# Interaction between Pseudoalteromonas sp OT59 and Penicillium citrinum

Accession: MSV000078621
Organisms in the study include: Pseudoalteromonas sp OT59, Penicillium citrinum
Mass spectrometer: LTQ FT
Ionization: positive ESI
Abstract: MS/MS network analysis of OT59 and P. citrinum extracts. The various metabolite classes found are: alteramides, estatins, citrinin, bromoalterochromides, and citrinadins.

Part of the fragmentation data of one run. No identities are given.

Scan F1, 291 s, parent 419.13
mz,intensity
283.2838,100
284.3017,8
290.2906,57
301.1877,13
302.8125,20
359.1737,8
361.0973,34
365.2104,9
381.0274,8
383.0822,13
389.7674,19
396.9886,11
400.1190,10
401.2863,28

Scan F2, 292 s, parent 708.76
mz,intensity
345.3260,40
561.5245,100
587.5082,94
590.0702,31
592.0327,48
592.8848,72
647.3995,35
648.4263,34
649.5294,46
650.4794,62
671.5527,50
672.3210,59
689.4254,87
690.3497,95

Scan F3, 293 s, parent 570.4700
mz,intensity
438.2986,15
510.3230,82
511.3235,100
512.3453,47
521.5560,15
531.4657,12
533.3546,24
534.3030,17
539.4990,18
541.5215,17
542.4700,18
547.1106,13
551.3370,23
552.3705,23

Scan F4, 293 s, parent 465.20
mz,intensity
216.0243,68
348.9131,43
393.3292,59
394.3209,19
396.2172,100
397.1473,38
407.1778,29
418.2925,35
419.3484,71
420.3076,34
433.3436,37
436.3318,37
446.3054,30
447.3049,34

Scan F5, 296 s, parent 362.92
mz,intensity
231.0717,23
244.7478,15
246.9920,27
292.1994,12
302.2881,20
303.2093,15
304.9046,53
317.2564,100
319.0655,33
333.2175,12
334.2479,17
335.2875,13
344.2474,21
345.2139,30

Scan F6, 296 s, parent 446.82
mz,intensity
328.8848,19
330.1881,21
388.4288,29
389.2338,100
390.2847,68
404.3095,14
405.2685,23
410.2006,18
411.1604,23
415.1843,14
419.1843,26
420.1568,23
428.2267,19
429.0815,83

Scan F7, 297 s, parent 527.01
mz,intensity
295.1911,26
395.3539,19
408.7330,38
467.3019,23
468.2897,20
469.0802,75
470.0963,37
482.2380,24
483.2811,19
490.1677,24
491.2269,20
508.2925,100
509.3216,36
511.2973,20

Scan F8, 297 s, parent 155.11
mz,intensity
57.0013,8
69.9894,20
99.0555,10
126.9987,100
136.1425,10
137.1569,6

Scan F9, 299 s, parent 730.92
mz,intensity
317.0579,28
611.8175,50
612.7725,73
614.0336,40
614.7570,95
662.5624,38
670.6740,75
671.9243,100
673.0922,64
694.2367,48
695.1728,34
700.1511,28
712.0048,42
712.8593,46

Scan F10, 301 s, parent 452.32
mz,intensity
178.2131,8
253.0184,9
254.1187,8
270.9697,10
379.3468,14
381.3145,8
393.2946,94
394.2778,49
419.3031,9
420.3404,32
423.3323,22
433.2730,100
434.2906,30
437.0991,34

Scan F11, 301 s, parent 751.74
mz,intensity
368.3615,17
631.6105,20
632.8429,77
635.0051,100
691.2582,23
692.1718,32
693.0232,87
704.7615,18
706.5287,28
714.5905,47
715.3309,28
732.4125,20
733.2762,35
734.4496,23

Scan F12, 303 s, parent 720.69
mz,intensity
437.3948,13
461.4812,16
462.4644,20
463.3206,58
601.8396,15
602.6093,54
603.8786,30
604.5560,100
660.3925,31
662.3315,63
663.4404,15
701.3640,18
702.3612,27
703.3950,17

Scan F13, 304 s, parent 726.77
mz,intensity
493.0350,10
606.2688,12
607.9069,15
608.6562,72
610.6138,100
666.3759,17
667.5381,14
668.5344,34
669.2897,14
687.3408,16
690.5096,12
707.0830,11
708.4270,13
709.2816,13

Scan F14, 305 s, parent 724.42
mz,intensity
340.4211,14
605.2455,36
606.6200,100
608.1025,56
608.8069,76
663.4000,16
664.3578,20
665.2353,50
666.3978,36
679.4839,18
685.0696,16
687.2507,43
688.3327,23
705.6169,49

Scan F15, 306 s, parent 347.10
mz,intensity
253.1631,26
271.0118,12
289.2266,57
290.0287,100
291.0347,30
301.0928,17
302.9562,10
309.0765,53
310.1672,16
311.1313,19
315.1606,23
327.1570,20
328.3602,13
329.1472,22

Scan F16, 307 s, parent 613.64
mz,intensity
431.2882,10
432.3445,31
449.4620,21
450.3745,58
563.3824,61
581.3344,100

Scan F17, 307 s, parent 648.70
mz,intensity
444.3234,11
449.2551,8
450.3036,7
471.3801,9
480.3400,100
481.3431,41
502.3007,87
503.2781,27
588.1940,7
590.2925,9
598.3801,14
599.3931,7
616.3710,13
617.4534,7

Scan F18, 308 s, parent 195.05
mz,intensity
69.9274,21
98.1229,5
125.0718,18
127.0177,4
139.0957,5
150.0952,11
151.0375,5
153.0650,8
157.2039,6
167.1192,100
176.2138,6
177.0909,30
178.1176,16
185.1615,9

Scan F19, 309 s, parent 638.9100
mz,intensity
404.7151,13
520.9906,25
522.1801,22
522.9672,27
578.3181,26
579.2019,38
580.3248,100
581.3242,26
595.0821,23
600.4629,14
602.1984,87
603.1143,40
620.2412,36
621.2307,27

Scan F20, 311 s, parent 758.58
mz,intensity
501.3764,46
639.2992,64
640.7080,72
641.9446,92
642.7714,71
697.4576,30
699.0616,79
700.1637,79
701.2006,32
714.4751,35
715.3507,39
721.4613,100
739.3942,46
740.2266,50

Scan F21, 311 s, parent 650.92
mz,intensity
505.4895,22
531.8896,21
532.7791,41
534.0634,48
534.8688,61
590.2457,61
591.2448,44
592.3525,100
606.3313,37
607.4686,21
612.1956,23
614.2346,64
632.3281,43
633.3690,39

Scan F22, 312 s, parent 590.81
mz,intensity
309.1159,57
325.2318,22
472.7829,25
473.8824,24
475.0393,26
503.2248,29
530.3682,28
532.2984,39
533.0800,47
534.3107,28
546.3253,46
554.0687,42
560.1802,100
572.3309,30

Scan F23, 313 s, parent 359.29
mz,intensity
242.9215,88
291.1700,95
299.1021,33
301.0098,84
302.2310,19
313.2086,15
315.0850,57
316.2102,27
321.2902,42
323.1702,47
327.0648,25
330.2766,15
331.2953,29
341.2810,100

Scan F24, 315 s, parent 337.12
mz,intensity
195.0571,12
210.2573,10
219.1655,15
245.2164,12
268.9446,18
279.1152,37
293.2642,12
299.1492,22
301.1237,98
305.2532,50
307.2941,10
309.2761,12
319.3577,100
321.0235,11

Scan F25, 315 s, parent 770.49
mz,intensity
437.1849,75
650.4915,23
651.2629,27
652.3579,32
653.0896,81
654.5931,64
710.7032,91
711.3937,24
712.4349,68
726.4712,33
733.4570,93
734.3959,60
751.5519,100
752.3834,41

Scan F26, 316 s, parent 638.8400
mz,intensity
520.1471,26
521.0822,40
522.6998,60
578.6708,37
579.6008,51
580.4542,100
581.3335,27
595.2252,14
600.2864,21
601.4506,28
602.3331,74
603.4653,29
620.2791,45
621.3756,12

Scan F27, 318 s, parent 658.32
mz,intensity
375.2545,23
541.4897,19
542.6766,20
598.0649,14
599.1517,41
600.2272,37
611.1762,17
613.3658,30
619.3973,39
620.6584,15
621.4895,100
622.5747,25
639.3423,32
640.3872,28

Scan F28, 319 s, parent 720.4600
mz,intensity
463.4125,46
544.1367,14
600.4561,15
601.9943,19
602.8636,50
603.9142,22
604.6470,100
659.1974,14
660.5460,34
661.5933,28
662.3737,50
675.5607,14
682.5725,11
702.2202,18

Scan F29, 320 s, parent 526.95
mz,intensity
295.0396,57
395.2682,48
406.6802,26
408.1975,32
408.8383,89
446.2729,21
467.2982,42
468.3716,36
469.1601,81
470.2513,42
482.2264,22
490.1472,46
508.3007,100
509.2722,70

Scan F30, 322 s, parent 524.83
mz,intensity
406.9179,30
407.9970,30
409.0054,96
463.2851,67
465.2213,25
466.2003,48
467.1836,62
468.1931,32
480.1140,59
481.3913,32
488.1597,32
495.0347,27
506.2402,100
507.2628,54
